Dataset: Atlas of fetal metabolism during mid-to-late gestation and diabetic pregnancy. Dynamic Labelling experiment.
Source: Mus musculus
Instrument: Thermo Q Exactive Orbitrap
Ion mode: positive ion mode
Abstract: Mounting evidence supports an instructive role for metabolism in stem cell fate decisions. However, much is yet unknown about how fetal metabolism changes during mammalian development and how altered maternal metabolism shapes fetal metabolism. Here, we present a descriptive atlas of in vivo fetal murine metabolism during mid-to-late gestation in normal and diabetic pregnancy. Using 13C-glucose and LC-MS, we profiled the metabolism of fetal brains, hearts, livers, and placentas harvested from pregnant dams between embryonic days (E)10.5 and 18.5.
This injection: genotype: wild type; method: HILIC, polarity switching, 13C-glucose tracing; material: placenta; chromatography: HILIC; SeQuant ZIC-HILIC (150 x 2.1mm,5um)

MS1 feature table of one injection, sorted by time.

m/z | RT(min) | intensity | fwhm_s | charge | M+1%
285.0686 | 11.84 | 1.2e4 | 26 | - | -
216.6315 | 11.84 | 1.0e4 | 20 | - | -
354.0346 | 11.84 | 9.8e3 | 83 | - | -
536.1635 | 11.84 | 8.6e3 | 65 | - | -
85.0651 | 11.84 | 7.8e3 | 20 | - | -
481.0146 | 11.84 | 7.3e3 | 26 | - | -
131.1622 | 11.84 | 5.9e3 | 132 | - | -
151.0839 | 11.84 | 5.6e3 | 23 | - | -
527.2501 | 11.89 | 8.5e4 | 16 | 1 | 19
185.0683 | 11.89 | 8.3e4 | 20 | 1 | 8
293.2173 | 11.89 | 7.8e4 | 16 | 1 | 13
212.0834 | 11.89 | 7.8e4 | 16 | - | -
101.1075 | 11.89 | 7.6e4 | 16 | - | -
207.0501 | 11.89 | 7.1e4 | 20 | - | -
112.0758 | 11.89 | 6.6e4 | 20 | - | -
85.0845 | 11.89 | 6.6e4 | 20 | - | -
315.1994 | 11.89 | 5.1e4 | 16 | - | -
132.0903 | 11.89 | 4.9e4 | 20 | - | -
212.1047 | 11.89 | 4.6e4 | 70 | - | -
131.0831 | 11.89 | 4.2e4 | 16 | - | -
413.1626 | 11.89 | 4.0e4 | 16 | - | -
212.0805 | 11.89 | 3.5e4 | 16 | - | -
375.1368 | 11.89 | 2.7e4 | 16 | - | -
311.0344 | 11.89 | 2.6e4 | 23 | - | -
423.1813 | 11.89 | 2.6e4 | 23 | - | -
132.0928 | 11.89 | 2.3e4 | 20 | - | -
337.1810 | 11.89 | 2.3e4 | 16 | - | -
111.0918 | 11.89 | 2.1e4 | 16 | - | -
435.1449 | 11.89 | 2.0e4 | 16 | - | -
152.0676 | 11.89 | 1.9e4 | 23 | - | -
479.1212 | 11.89 | 1.6e4 | 16 | - | -
275.2068 | 11.89 | 1.3e4 | 26 | - | -
485.2623 | 11.89 | 1.2e4 | 13 | - | -
225.0897 | 11.89 | 1.1e4 | 23 | - | -
469.0142 | 11.89 | 1.1e4 | 19 | - | -
327.0073 | 11.89 | 1.1e4 | 30 | - | -
272.0709 | 11.89 | 1.0e4 | 16 | - | -
714.5564 | 11.89 | 9.5e3 | 29 | - | -
215.1636 | 11.89 | 7.3e3 | 116 | - | -
714.4750 | 11.89 | 7.0e3 | 19 | - | -
